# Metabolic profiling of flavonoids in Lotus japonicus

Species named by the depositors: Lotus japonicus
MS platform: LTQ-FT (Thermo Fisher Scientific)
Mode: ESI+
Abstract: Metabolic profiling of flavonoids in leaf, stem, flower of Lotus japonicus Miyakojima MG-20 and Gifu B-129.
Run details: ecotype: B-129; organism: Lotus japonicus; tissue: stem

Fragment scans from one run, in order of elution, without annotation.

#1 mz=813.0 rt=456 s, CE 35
- Vs, > 60 %: 437.8 737.2
- S, 25–60 %: 439.8 737.7 802.7
- M, 5–25 %: 241.9 242.0 343.8 345.9 438.9 531.8 533.8 680.2 680.7 723.3 736.7 788.7 802.2

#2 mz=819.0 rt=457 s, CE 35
- Vs, > 60 %: 439.9 441.9
- M, 5–25 %: 242.0 244.0 343.9 345.9 347.9 437.9 440.9 442.9 443.9 459.2 533.8 535.8
- W, ≤ 5 %: 457.5 459.6 618.9 621.0

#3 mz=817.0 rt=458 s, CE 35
- Vs, > 60 %: 439.9
- S, 25–60 %: 437.9 441.9
- M, 5–25 %: 242.0 244.0 343.8 344.8 345.8 347.9 438.9 440.9 443.0 443.9 457.5 457.8 533.9 535.8 619.2

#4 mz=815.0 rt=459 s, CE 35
- Vs, > 60 %: 437.9 439.9
- M, 5–25 %: 241.9 344.0 345.9 438.9 440.9 441.9 455.5 457.4 531.8 533.9 619.0
- W, ≤ 5 %: 243.9 341.9 457.7 535.8 617.1

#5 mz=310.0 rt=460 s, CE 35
- Vs, > 60 %: 246.0 281.9
- S, 25–60 %: 243.9 267.9
- M, 5–25 %: 176.9 178.9 180.0 201.9 203.9 209.0 210.0 213.0 245.0 247.0 266.8 268.9 280.9 282.9

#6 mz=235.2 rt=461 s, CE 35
- Vs, > 60 %: 85.9
- M, 5–25 %: 86.9

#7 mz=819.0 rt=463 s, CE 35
- Vs, > 60 %: 439.9 441.9
- M, 5–25 %: 241.9 244.0 343.8 345.8 347.9 349.9 437.9 440.8 442.8 443.0 443.9 457.5 459.6 533.8 535.7 535.9

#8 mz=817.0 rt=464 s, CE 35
- Vs, > 60 %: 439.8
- S, 25–60 %: 437.9 441.8
- M, 5–25 %: 242.0 343.9 345.9 347.9 438.9 440.9 531.7 532.0 533.7 534.0 619.0
- W, ≤ 5 %: 244.0 457.2 457.6 535.8

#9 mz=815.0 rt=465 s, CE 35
- Vs, > 60 %: 437.9 439.9
- M, 5–25 %: 241.9 343.9 345.9 438.9 440.9 441.9 455.4 457.3 457.5 531.9 533.9 616.9 619.0
- W, ≤ 5 %: 341.8 455.0 535.9

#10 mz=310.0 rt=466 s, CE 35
- Vs, > 60 %: 245.9 267.8 281.9
- S, 25–60 %: 203.9 243.9 244.9
- M, 5–25 %: 176.9 178.9 180.0 180.9 201.9 209.1 210.0 212.9 246.9 266.8 281.0 282.9

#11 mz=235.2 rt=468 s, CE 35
- Vs, > 60 %: 85.9
- M, 5–25 %: 86.9

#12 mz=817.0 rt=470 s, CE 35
- Vs, > 60 %: 439.9
- S, 25–60 %: 437.8 438.0 441.9
- M, 5–25 %: 241.8 242.0 243.9 343.9 345.9 347.8 438.9 440.9 443.7 457.4 532.0 533.8 534.0 618.9

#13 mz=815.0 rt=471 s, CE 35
- Vs, > 60 %: 437.9 439.9
- S, 25–60 %: 441.9
- M, 5–25 %: 241.9 341.9 343.9 345.9 347.9 438.9 440.9 455.4 457.4 457.7 531.8 533.8 534.1 617.1 619.0

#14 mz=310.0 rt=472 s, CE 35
- Vs, > 60 %: 246.0 267.9 281.9
- S, 25–60 %: 244.0
- M, 5–25 %: 162.9 176.8 179.0 180.0 180.9 201.9 203.9 209.0 213.0 214.0 245.0 247.0 280.9 282.9

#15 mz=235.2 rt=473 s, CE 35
- Vs, > 60 %: 85.9
- M, 5–25 %: 86.9
- W, ≤ 5 %: 213.9

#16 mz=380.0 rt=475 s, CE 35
- Vs, > 60 %: 311.8
- S, 25–60 %: 218.9 310.9
- M, 5–25 %: 201.9 309.8 312.8
- W, ≤ 5 %: 260.7 290.8 318.9 335.9 361.0 363.1

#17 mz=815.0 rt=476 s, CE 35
- Vs, > 60 %: 437.9 439.9
- S, 25–60 %: 345.9 441.9
- M, 5–25 %: 243.9 343.8 438.8 439.0 440.8 455.3 457.1 531.6 533.9 535.9 619.0 620.8 680.9 796.0

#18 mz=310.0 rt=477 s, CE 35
- Vs, > 60 %: 246.0 267.9 281.9
- S, 25–60 %: 180.0 244.0
- M, 5–25 %: 176.8 179.0 181.0 201.9 204.0 213.0 214.0 245.0 247.0 266.9 281.0 282.9 300.0

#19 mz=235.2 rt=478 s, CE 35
- Vs, > 60 %: 85.9
- M, 5–25 %: 86.9

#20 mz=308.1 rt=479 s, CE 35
- Vs, > 60 %: 178.9
- S, 25–60 %: 161.9 243.9 279.9
- M, 5–25 %: 180.0 201.8 232.9 244.9 265.8 288.9 290.0
- W, ≤ 5 %: 129.9 143.9 174.9 246.0 280.9 281.9 291.1

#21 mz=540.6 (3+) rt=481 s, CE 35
- Vs, > 60 %: 736.3 736.8
- S, 25–60 %: 737.3
- M, 5–25 %: 347.0 404.7 491.1 491.4 491.6 509.4 509.8 525.4 525.8 582.6 737.8
- W, ≤ 5 %: 405.9 406.9 498.1 679.8

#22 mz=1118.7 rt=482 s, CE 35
- Vs, > 60 %: 1101.4
- M, 5–25 %: 729.9 776.4 867.3 904.5 924.8 929.1 945.7 948.3 964.8 981.3 994.9 1019.0 1019.6 1022.2 1037.1 1041.9 1065.6

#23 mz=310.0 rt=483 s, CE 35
- Vs, > 60 %: 245.9 281.9
- S, 25–60 %: 179.9 214.0 243.9 247.0 267.8
- M, 5–25 %: 161.9 176.9 178.9 180.9 201.9 203.9 209.0 212.9 245.0 280.9 282.9

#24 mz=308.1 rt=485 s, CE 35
- Vs, > 60 %: 178.9
- S, 25–60 %: 161.9
- M, 5–25 %: 179.9 201.9 232.9 243.9 244.9 265.8 279.9 288.9 290.0
- W, ≤ 5 %: 129.9 143.9 162.9 208.0 290.2 291.0 298.6

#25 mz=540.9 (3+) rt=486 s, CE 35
- Vs, > 60 %: 736.2 736.8
- S, 25–60 %: 737.2
- M, 5–25 %: 346.8 491.1 491.7 497.8 509.5 509.8 525.6 737.8
- W, ≤ 5 %: 345.9 378.8 406.8 498.0 582.7 583.1 680.3

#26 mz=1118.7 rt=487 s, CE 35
- Vs, > 60 %: 1101.4 1101.7
- S, 25–60 %: 1068.4 1069.0
- M, 5–25 %: 526.9 605.5 810.6 893.1 925.7 926.5 983.1 1022.6 1037.2 1050.4 1050.7 1070.1 1075.4 1078.5

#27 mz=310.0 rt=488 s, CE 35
- Vs, > 60 %: 246.0 267.9 281.9
- S, 25–60 %: 179.0 180.0 180.9 244.0
- M, 5–25 %: 161.9 162.9 201.9 203.9 213.0 214.0 234.0 245.0 247.0 280.9 282.9

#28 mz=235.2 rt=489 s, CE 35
- Vs, > 60 %: 85.9
- M, 5–25 %: 87.0

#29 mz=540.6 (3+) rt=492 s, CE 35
- Vs, > 60 %: 736.4 736.7
- S, 25–60 %: 737.3
- M, 5–25 %: 376.9 404.7 491.1 491.5 491.9 497.5 497.8 509.5 509.8 510.0 525.5 526.2 679.8
- W, ≤ 5 %: 345.9 525.8

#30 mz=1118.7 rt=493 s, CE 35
- Vs, > 60 %: 1101.5
- S, 25–60 %: 1101.3
- M, 5–25 %: 666.3 891.2 945.3 951.7 979.3 982.4 982.5 983.3 1019.6 1021.4 1043.5 1044.2 1049.3 1068.0 1083.5 1100.4

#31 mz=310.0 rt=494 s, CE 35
- Vs, > 60 %: 246.0 281.9
- S, 25–60 %: 179.0 179.9 180.9 243.9 267.8
- M, 5–25 %: 162.0 162.9 164.0 176.8 201.8 203.9 245.0 246.9 281.0 282.9 291.0

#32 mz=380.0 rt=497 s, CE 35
- Vs, > 60 %: 311.9
- S, 25–60 %: 219.0 310.9
- M, 5–25 %: 201.9 309.9 312.9 362.9
- W, ≤ 5 %: 288.9 290.9 335.9 360.8 361.0

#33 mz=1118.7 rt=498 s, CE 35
- Vs, > 60 %: 1101.4
- S, 25–60 %: 984.8 1019.8 1022.7 1056.8 1076.7 1101.7
- M, 5–25 %: 852.8 946.0 949.2 974.3 983.9 1005.8 1018.8 1020.7 1050.8 1072.9 1077.7

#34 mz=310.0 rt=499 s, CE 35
- Vs, > 60 %: 179.0 246.0 267.8 281.9
- S, 25–60 %: 180.0 181.0 203.9 244.0
- M, 5–25 %: 161.8 162.0 162.9 201.9 234.0 245.0 246.9 280.9 282.8 283.0

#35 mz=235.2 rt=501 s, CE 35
- Vs, > 60 %: 85.9
- M, 5–25 %: 86.9

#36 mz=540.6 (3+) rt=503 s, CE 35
- Vs, > 60 %: 736.3 736.8
- M, 5–25 %: 404.8 491.1 491.5 509.4 509.8 525.6 737.7
- W, ≤ 5 %: 344.9 376.6 376.9 406.0 497.8 498.0 582.5 679.8 680.4

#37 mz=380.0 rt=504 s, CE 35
- Vs, > 60 %: 311.9
- S, 25–60 %: 219.0 310.9
- M, 5–25 %: 309.8 312.9
- W, ≤ 5 %: 201.8 202.1 288.7 290.8 336.0 360.9 362.7 363.0

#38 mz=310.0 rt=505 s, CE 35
- Vs, > 60 %: 281.9
- S, 25–60 %: 179.0 179.9 180.9 203.9 243.9 246.0 267.8
- M, 5–25 %: 161.9 163.0 163.9 201.9 208.0 209.9 234.0 245.0 246.9 281.0

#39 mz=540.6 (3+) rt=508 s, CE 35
- Vs, > 60 %: 736.3 736.7
- S, 25–60 %: 737.2
- M, 5–25 %: 491.2 491.4 491.8 492.0 498.2 509.6 510.2 525.4 525.7 737.7
- W, ≤ 5 %: 346.9 404.8 482.0 497.8 680.3

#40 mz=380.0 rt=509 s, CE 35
- Vs, > 60 %: 311.8
- S, 25–60 %: 219.0 310.9
- M, 5–25 %: 309.9 312.8
- W, ≤ 5 %: 202.0 258.9 288.7 290.8 335.8 360.7 361.0 362.9

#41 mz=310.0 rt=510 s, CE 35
- Vs, > 60 %: 180.0 245.9 267.9 281.9
- S, 25–60 %: 179.0 180.9 244.0 245.0
- M, 5–25 %: 161.9 162.7 162.9 202.0 203.9 233.9 234.1 246.9 280.9 282.9

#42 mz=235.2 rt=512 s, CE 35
- Vs, > 60 %: 86.0
- M, 5–25 %: 87.0

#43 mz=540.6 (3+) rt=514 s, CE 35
- Vs, > 60 %: 736.4 736.8
- S, 25–60 %: 737.3
- M, 5–25 %: 376.9 404.7 405.0 405.8 406.8 491.0 491.3 509.4 509.7 509.9 525.4 525.7 737.7
- W, ≤ 5 %: 344.8 582.6

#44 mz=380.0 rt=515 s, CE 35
- Vs, > 60 %: 311.9
- S, 25–60 %: 219.0 310.9
- M, 5–25 %: 309.9 312.9
- W, ≤ 5 %: 202.0 288.8 290.9 318.8 319.0 335.9 360.9 362.9

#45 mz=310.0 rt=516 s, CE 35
- Vs, > 60 %: 179.9 246.0 281.9
- S, 25–60 %: 178.9 180.9 244.0 247.0 267.8
- M, 5–25 %: 161.9 162.9 163.7 163.9 203.9 233.7 234.0 245.0 282.9 291.1

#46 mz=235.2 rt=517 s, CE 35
- Vs, > 60 %: 86.0
- M, 5–25 %: 87.0

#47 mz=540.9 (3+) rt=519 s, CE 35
- Vs, > 60 %: 736.3 736.7
- S, 25–60 %: 737.2
- M, 5–25 %: 491.1 491.5 491.8 509.4 509.8 525.4 525.7 737.7
- W, ≤ 5 %: 378.8 404.8 406.0 406.9 526.0 582.6 680.2

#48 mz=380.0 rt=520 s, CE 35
- Vs, > 60 %: 311.9
- S, 25–60 %: 218.9 310.9
- M, 5–25 %: 309.9 312.9
- W, ≤ 5 %: 202.0 260.9 288.6 288.9 290.9 318.8 334.9 335.9 336.9 360.7 361.0 362.8 363.0

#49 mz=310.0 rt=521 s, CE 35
- Vs, > 60 %: 178.9 179.9 180.9 245.9 267.8 281.9
- S, 25–60 %: 203.8 244.0 245.0
- M, 5–25 %: 161.9 163.0 164.0 201.8 202.9 209.1 234.0 247.0 280.9

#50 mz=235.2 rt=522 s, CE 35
- Vs, > 60 %: 86.0
- M, 5–25 %: 87.0

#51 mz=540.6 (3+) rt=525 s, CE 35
- Vs, > 60 %: 736.3 736.8
- S, 25–60 %: 737.2
- M, 5–25 %: 491.3 497.7 509.7 510.2
- W, ≤ 5 %: 346.0 346.9 404.6 456.0 498.1 525.5 525.8 583.0 626.1 680.2 737.7

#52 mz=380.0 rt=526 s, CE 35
- Vs, > 60 %: 311.9
- S, 25–60 %: 219.0 311.0
- M, 5–25 %: 310.0 312.8
- W, ≤ 5 %: 202.0 288.8 335.9 337.0 362.9

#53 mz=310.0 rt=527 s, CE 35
- Vs, > 60 %: 179.0 180.0 180.9 267.8 281.9
- S, 25–60 %: 243.9 245.0 245.9 246.9
- M, 5–25 %: 161.9 162.9 163.9 201.9 203.8 210.0 211.1 233.9 282.8

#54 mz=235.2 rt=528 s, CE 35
- Vs, > 60 %: 85.9
- M, 5–25 %: 86.9
- W, ≤ 5 %: 213.9

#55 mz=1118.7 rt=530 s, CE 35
- Vs, > 60 %: 1101.2 1101.5
- S, 25–60 %: 707.6 810.3 938.4 1020.0
- M, 5–25 %: 617.8 809.9 812.8 831.1 938.0 978.8 984.5 987.2 1019.0 1026.8 1082.9 1100.7

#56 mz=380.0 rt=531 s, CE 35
- Vs, > 60 %: 311.9
- S, 25–60 %: 219.0 310.9
- M, 5–25 %: 309.9 312.8
- W, ≤ 5 %: 202.0 335.0 336.0 337.0 360.9 362.9

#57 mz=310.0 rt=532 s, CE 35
- Vs, > 60 %: 178.9 180.0 281.9
- S, 25–60 %: 162.0 181.0 246.0 267.9
- M, 5–25 %: 163.0 163.9 201.9 203.9 234.0 244.0 245.0 247.0 281.0 282.9 291.0

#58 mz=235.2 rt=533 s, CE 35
- Vs, > 60 %: 85.9
- M, 5–25 %: 86.9

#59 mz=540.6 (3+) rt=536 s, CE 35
- Vs, > 60 %: 736.3 736.7
- S, 25–60 %: 737.2
- M, 5–25 %: 346.0 491.0 491.4 509.6 509.9 525.4 525.7 582.6 680.2
- W, ≤ 5 %: 362.0 497.6 526.2 583.2 679.8 680.4

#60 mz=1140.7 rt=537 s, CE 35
- Vs, > 60 %: 1081.5 1082.5
- S, 25–60 %: 1121.6
- M, 5–25 %: 1083.5 1084.4 1084.7 1122.5 1123.5
- W, ≤ 5 %: 984.4 1010.3 1010.5 1011.5 1053.5 1054.5 1111.5 1124.5

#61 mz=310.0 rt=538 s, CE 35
- Vs, > 60 %: 179.0 180.0 181.0 246.0 267.9 281.9
- S, 25–60 %: 162.8 244.0
- M, 5–25 %: 161.9 163.9 203.9 234.0 235.1 245.0 247.0 280.9 282.9 291.0

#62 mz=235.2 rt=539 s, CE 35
- Vs, > 60 %: 85.9
- M, 5–25 %: 86.9

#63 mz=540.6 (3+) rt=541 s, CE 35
- Vs, > 60 %: 736.3 736.7
- S, 25–60 %: 737.3
- M, 5–25 %: 346.0 491.1 491.4 497.7 509.4 509.5 509.8 525.4 679.8
- W, ≤ 5 %: 362.0 481.9 482.2 526.0 582.5 737.9

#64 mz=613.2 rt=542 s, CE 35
- Vs, > 60 %: 355.1 484.1
- S, 25–60 %: 399.2 450.1
- M, 5–25 %: 194.9 356.0 367.1 397.0 397.3 398.2 448.2 449.2 466.1 485.0 579.0 579.2 595.0 596.0

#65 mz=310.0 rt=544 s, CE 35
- Vs, > 60 %: 179.0 180.0 246.0 267.9 281.9
- S, 25–60 %: 181.0 203.9 244.0
- M, 5–25 %: 161.9 162.9 163.9 201.9 234.0 245.0 247.0 281.0 282.9 291.1

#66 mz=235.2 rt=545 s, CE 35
- Vs, > 60 %: 85.9
- M, 5–25 %: 87.0

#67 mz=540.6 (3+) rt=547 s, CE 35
- Vs, > 60 %: 736.3 736.7
- S, 25–60 %: 737.3
- M, 5–25 %: 491.2 491.8 509.5 509.9 525.6
- W, ≤ 5 %: 345.9 454.1 456.2 498.0 510.2 522.8 582.6 583.1 680.1 680.8

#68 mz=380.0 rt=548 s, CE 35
- Vs, > 60 %: 311.9
- S, 25–60 %: 219.0 310.9
- M, 5–25 %: 309.9 312.9 337.0
- W, ≤ 5 %: 202.0 336.8 363.0

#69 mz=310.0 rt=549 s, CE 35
- Vs, > 60 %: 267.9 281.9
- S, 25–60 %: 179.0 180.0 181.0 244.0 246.0
- M, 5–25 %: 161.9 162.9 164.0 176.9 201.9 203.9 234.0 245.0 246.9 281.0 282.9

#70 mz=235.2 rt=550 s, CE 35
- Vs, > 60 %: 86.0
- M, 5–25 %: 86.9

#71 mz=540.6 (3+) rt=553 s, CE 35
- Vs, > 60 %: 736.3 736.8
- S, 25–60 %: 737.3
- M, 5–25 %: 491.2 509.5 510.0 525.4 525.7 582.7 737.8
- W, ≤ 5 %: 497.6 498.1 498.9 555.1 583.1 626.2 679.7 680.1

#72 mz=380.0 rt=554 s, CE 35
- Vs, > 60 %: 311.9
- S, 25–60 %: 219.0 310.9
- M, 5–25 %: 309.9 312.8 337.0
- W, ≤ 5 %: 201.9 334.9 363.0

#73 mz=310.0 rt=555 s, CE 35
- Vs, > 60 %: 246.0 267.9 281.9
- S, 25–60 %: 178.9 180.0 180.9 203.9 244.0
- M, 5–25 %: 162.0 176.9 202.0 208.9 234.0 245.0 246.9 247.1 280.9 282.9

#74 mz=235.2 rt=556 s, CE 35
- Vs, > 60 %: 85.9
- M, 5–25 %: 86.9
